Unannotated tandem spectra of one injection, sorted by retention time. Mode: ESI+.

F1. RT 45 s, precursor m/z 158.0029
mz | rel. int.
--- | ---
106.9920 | 1000
125.0028 | 901
113.9639 | 440
97.0076 | 383
78.9972 | 223
128.9509 | 109
131.0820 | 105
72.9374 | 93
131.9747 | 79
117.9906 | 67
72.0810 | 63
90.9477 | 51
55.9349 | 45
158.0029 | 43
111.9685 | 42

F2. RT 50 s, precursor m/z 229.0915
mz | rel. int.
--- | ---
201.0606 | 1000
128.9510 | 722
142.9821 | 625
199.0451 | 570
171.0133 | 459
113.9638 | 441
141.9590 | 359
116.9664 | 215
159.9691 | 181
146.9617 | 155
144.9977 | 128
155.9748 | 117
188.9247 | 114
131.9747 | 105
202.0627 | 91
203.0166 | 91
174.9855 | 87
200.0636 | 84
173.0284 | 74
72.9375 | 68
203.2277 | 68
74.9838 | 62
86.0555 | 61
73.9416 | 58

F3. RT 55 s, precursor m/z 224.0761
mz | rel. int.
--- | ---
201.0606 | 1000
199.0449 | 694
142.9821 | 572
171.0132 | 531
116.9664 | 186
144.9977 | 164
156.9975 | 117
173.0292 | 108
202.0614 | 78
155.9749 | 49
203.0576 | 48
200.0458 | 47
200.0646 | 42
143.9820 | 41
172.9926 | 40

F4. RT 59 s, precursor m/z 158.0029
mz | rel. int.
--- | ---
113.9639 | 1000
106.9921 | 946
125.0028 | 792
97.0077 | 359
128.9510 | 292
78.9972 | 238
131.9745 | 220
72.9374 | 144
55.9349 | 137
111.9684 | 118
90.9476 | 101
90.9767 | 98
141.9589 | 93
146.9616 | 69
135.9456 | 59
72.0811 | 53
107.9505 | 50
158.0029 | 43
56.9427 | 43
88.9685 | 41
95.0855 | 40

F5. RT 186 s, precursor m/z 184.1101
mz | rel. int.
--- | ---
84.9598 | 1000
117.9798 | 280
114.9563 | 275
143.9973 | 232
113.9637 | 196
162.0072 | 176
116.9721 | 171
115.9642 | 140
102.9703 | 129
123.0806 | 116
74.9378 | 94
161.9695 | 94
132.9671 | 71
114.9675 | 71
114.9641 | 70
161.9454 | 60
159.9694 | 60
95.0857 | 53
125.9864 | 49
58.0656 | 48
143.9586 | 46
98.9615 | 45
125.0233 | 43
139.0762 | 43
82.9893 | 41
115.9542 | 41
85.0284 | 41
139.9882 | 40

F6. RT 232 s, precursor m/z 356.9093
mz | rel. int.
--- | ---
90.9767 | 1000
220.9348 | 630
288.9223 | 169
282.1532 | 60
125.0514 | 56
71.9454 | 55
83.9967 | 54
99.9518 | 52
64.9779 | 52
101.0667 | 51
68.0798 | 50

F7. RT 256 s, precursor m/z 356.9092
mz | rel. int.
--- | ---
90.9766 | 1000
220.9346 | 500
288.9215 | 197
64.9777 | 48
181.2306 | 45
312.0109 | 45
311.8725 | 45
261.9098 | 43
72.0400 | 43
116.0055 | 42

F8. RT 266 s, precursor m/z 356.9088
mz | rel. int.
--- | ---
90.9766 | 1000
220.9346 | 680
288.9214 | 264
220.1611 | 56
209.0275 | 55
153.0219 | 53
200.1714 | 53
186.0241 | 51
221.8165 | 50
93.9377 | 47
91.8883 | 46
60.0105 | 45
64.9778 | 42

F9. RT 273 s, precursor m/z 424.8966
mz | rel. int.
--- | ---
90.9766 | 1000
220.9347 | 546
288.9217 | 255
305.8887 | 74
212.8208 | 71
399.9900 | 69
85.0442 | 69
80.9922 | 66
335.8601 | 64
400.7112 | 63
409.3191 | 63
114.0068 | 61
253.2846 | 59
69.0929 | 51
57.9588 | 48

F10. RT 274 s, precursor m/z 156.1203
mz | rel. int.
--- | ---
105.0731 | 1000
106.9920 | 339
133.1046 | 301
125.0027 | 283
87.0625 | 133
97.0076 | 107
77.0419 | 104
78.9972 | 84
115.0939 | 77
93.0367 | 74
106.0766 | 61
113.1076 | 55
106.0729 | 53
75.0262 | 51
114.0917 | 47

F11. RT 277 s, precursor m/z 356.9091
mz | rel. int.
--- | ---
90.9766 | 1000
220.9346 | 752
288.9221 | 247
64.9778 | 60
150.8304 | 51
241.0223 | 50
97.8702 | 47
157.1725 | 46
321.7229 | 41
101.9709 | 40

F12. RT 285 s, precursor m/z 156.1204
mz | rel. int.
--- | ---
105.0731 | 1000
133.1046 | 297
125.0028 | 197
106.9921 | 182
87.0625 | 143
77.0419 | 94
115.0939 | 83
93.0367 | 80
106.0727 | 57
97.0077 | 54

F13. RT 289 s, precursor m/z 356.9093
mz | rel. int.
--- | ---
90.9766 | 1000
220.9345 | 527
288.9215 | 207
91.8885 | 69
248.0608 | 45
229.1952 | 43
64.9777 | 41
139.9756 | 40

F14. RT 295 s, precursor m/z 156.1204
mz | rel. int.
--- | ---
105.0731 | 1000
133.1046 | 304
87.0625 | 150
106.9921 | 143
125.0027 | 125
77.0419 | 110
115.0939 | 92
93.0367 | 72
106.0765 | 61
106.0727 | 55
97.0077 | 52
121.0681 | 41

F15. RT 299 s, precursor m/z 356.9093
mz | rel. int.
--- | ---
90.9766 | 1000
220.9346 | 677
288.9220 | 295
345.9821 | 62
214.8833 | 52
201.0853 | 51
153.0282 | 51
119.0483 | 50
100.0001 | 43

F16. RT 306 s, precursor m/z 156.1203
mz | rel. int.
--- | ---
105.0731 | 1000
133.1046 | 279
87.0625 | 150
77.0419 | 99
106.9920 | 76
115.0939 | 75
93.0367 | 71
125.0028 | 68
106.0727 | 66

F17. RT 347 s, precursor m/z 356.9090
mz | rel. int.
--- | ---
90.9766 | 1000
220.9346 | 619
113.0963 | 309
288.9219 | 239
85.0648 | 124
220.9447 | 85
146.1921 | 70
165.8316 | 67
187.8446 | 64
150.9051 | 63
94.0617 | 61
156.8237 | 61
224.9306 | 60
269.7713 | 59
193.8117 | 57
75.9836 | 55
52.9880 | 42

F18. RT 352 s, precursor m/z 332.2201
mz | rel. int.
--- | ---
128.9537 | 1000
332.2198 | 517
149.0598 | 165
97.0648 | 89
91.1223 | 71
297.0177 | 67
95.0857 | 65
130.9102 | 62
78.9664 | 61
60.9569 | 57
50.0157 | 46

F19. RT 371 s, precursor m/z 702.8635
mz | rel. int.
--- | ---
226.9515 | 1000
158.9641 | 652
90.9766 | 590
91.8884 | 102
305.3447 | 80
183.9581 | 75
120.8883 | 65
158.8753 | 64
197.1098 | 64
59.0787 | 63
272.3343 | 62
67.0157 | 53
55.9112 | 52
64.9778 | 50

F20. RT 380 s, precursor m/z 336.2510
mz | rel. int.
--- | ---
220.1308 | 1000
94.0263 | 145
221.1342 | 121
336.2502 | 90
81.0187 | 74
90.9767 | 74
180.0997 | 71
108.0421 | 67
64.9777 | 64
151.0968 | 55
318.2402 | 48

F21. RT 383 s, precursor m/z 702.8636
mz | rel. int.
--- | ---
226.9516 | 1000
158.9642 | 533
90.9767 | 469
362.9258 | 110
91.8877 | 59
607.1990 | 56
104.9516 | 54
145.8749 | 53
400.0487 | 53
137.0623 | 49
138.9718 | 46

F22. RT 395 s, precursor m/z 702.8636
mz | rel. int.
--- | ---
226.9514 | 1000
158.9640 | 596
90.9767 | 500
362.9261 | 94
690.3860 | 46
409.1369 | 40

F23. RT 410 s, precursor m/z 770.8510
mz | rel. int.
--- | ---
226.9515 | 1000
90.9766 | 522
158.9640 | 521
91.8885 | 241
362.9262 | 104
527.5436 | 74
497.3028 | 71
620.1314 | 69
265.7874 | 62
193.8746 | 60
466.0273 | 59
273.7403 | 59

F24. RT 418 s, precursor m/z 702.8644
mz | rel. int.
--- | ---
226.9516 | 1000
158.9642 | 721
90.9767 | 687
362.9259 | 113
227.9554 | 49

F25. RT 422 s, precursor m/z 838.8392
mz | rel. int.
--- | ---
226.9515 | 1000
158.9640 | 371
90.9766 | 329
362.9260 | 71
515.4584 | 68
786.6592 | 68
539.6896 | 61
347.6756 | 61
326.8043 | 60
368.7158 | 59
752.7780 | 57
227.9542 | 56
243.2124 | 55
192.7909 | 54
159.0212 | 53
161.1069 | 52
136.9195 | 50
167.8685 | 49
178.1061 | 49
72.0341 | 44
65.9986 | 42

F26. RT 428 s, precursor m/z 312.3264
mz | rel. int.
--- | ---
312.3260 | 1000
90.9766 | 125
107.9669 | 107
158.9639 | 75
297.0545 | 29
128.0188 | 29
91.0798 | 27
164.0592 | 27
75.8788 | 26
146.8893 | 25
78.0065 | 25
61.9659 | 24

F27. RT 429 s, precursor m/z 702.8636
mz | rel. int.
--- | ---
226.9515 | 1000
158.9641 | 686
90.9766 | 525
362.9261 | 109
91.8892 | 49

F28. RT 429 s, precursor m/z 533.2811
mz | rel. int.
--- | ---
105.0699 | 1000
533.2816 | 897
119.0494 | 135
405.9017 | 94
345.1407 | 80
295.0569 | 77
434.0506 | 74
249.1123 | 74
405.9304 | 71
344.3587 | 67
225.7438 | 66
130.0460 | 66
70.0507 | 64
127.9914 | 63
87.0291 | 59

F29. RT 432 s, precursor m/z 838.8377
mz | rel. int.
--- | ---
226.9515 | 1000
158.9640 | 455
90.9767 | 451
362.9265 | 129
91.8874 | 54
91.8900 | 50
260.8137 | 46
249.7615 | 44
815.0519 | 42
430.9146 | 41

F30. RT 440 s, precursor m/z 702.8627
mz | rel. int.
--- | ---
226.9515 | 1000
158.9641 | 732
90.9767 | 620
362.9266 | 76
294.9384 | 46

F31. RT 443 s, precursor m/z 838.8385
mz | rel. int.
--- | ---
226.9514 | 1000
90.9766 | 540
158.9640 | 398
362.9269 | 134
91.8880 | 96
763.4356 | 64
802.3841 | 58
265.0137 | 57
666.8190 | 55
184.9263 | 48
286.7374 | 43
52.0552 | 42
91.8674 | 41

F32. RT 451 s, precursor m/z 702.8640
mz | rel. int.
--- | ---
226.9514 | 1000
158.9640 | 574
90.9766 | 536
91.8883 | 69
362.9271 | 64
227.9552 | 46

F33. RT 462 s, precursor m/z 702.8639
mz | rel. int.
--- | ---
226.9515 | 1000
158.9640 | 506
90.9766 | 434
362.9271 | 93
684.7861 | 40

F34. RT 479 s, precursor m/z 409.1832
mz | rel. int.
--- | ---
172.1154 | 1000
116.0529 | 757
57.0703 | 436
59.9907 | 208
204.0878 | 207
173.1193 | 73
55.0547 | 45

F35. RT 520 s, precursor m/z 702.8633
mz | rel. int.
--- | ---
226.9514 | 1000
90.9766 | 542
158.9640 | 537
362.9262 | 99

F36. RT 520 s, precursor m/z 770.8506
mz | rel. int.
--- | ---
226.9514 | 1000
158.9640 | 558
90.9766 | 480
362.9255 | 96
430.9135 | 42

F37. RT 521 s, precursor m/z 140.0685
mz | rel. int.
--- | ---
140.0685 | 1000
74.0966 | 577
116.9720 | 499
98.9613 | 127
118.9675 | 87
57.9352 | 71
113.9638 | 69
98.0713 | 41
114.0890 | 35
112.9668 | 34
114.9564 | 29
75.1000 | 28
117.9798 | 27
100.9568 | 27
55.9458 | 25
72.9374 | 24

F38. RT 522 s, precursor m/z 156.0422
mz | rel. int.
--- | ---
115.9642 | 1000
156.0423 | 252
74.9377 | 241
133.9749 | 137
110.0713 | 94
113.9638 | 84
91.0005 | 67
92.9481 | 66
72.9373 | 46
114.0915 | 45
74.0966 | 42

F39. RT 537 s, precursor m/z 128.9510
mz | rel. int.
--- | ---
87.0041 | 1000
113.9639 | 585
77.9990 | 282
86.0065 | 69
96.0094 | 59

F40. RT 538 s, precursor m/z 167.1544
mz | rel. int.
--- | ---
84.9598 | 1000
167.1544 | 122
102.9703 | 107
125.9865 | 45

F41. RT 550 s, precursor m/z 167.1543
mz | rel. int.
--- | ---
84.9598 | 1000
167.1543 | 198
102.9703 | 126
125.9865 | 45

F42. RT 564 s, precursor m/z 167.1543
mz | rel. int.
--- | ---
84.9597 | 1000
167.1544 | 211
102.9703 | 113
89.0597 | 74
125.9864 | 47

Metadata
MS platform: Q Exactive
Study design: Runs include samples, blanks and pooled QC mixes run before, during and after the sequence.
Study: Laboratory UC Berkeley Metabolomics
Keywords: metabolomics, LC/MS
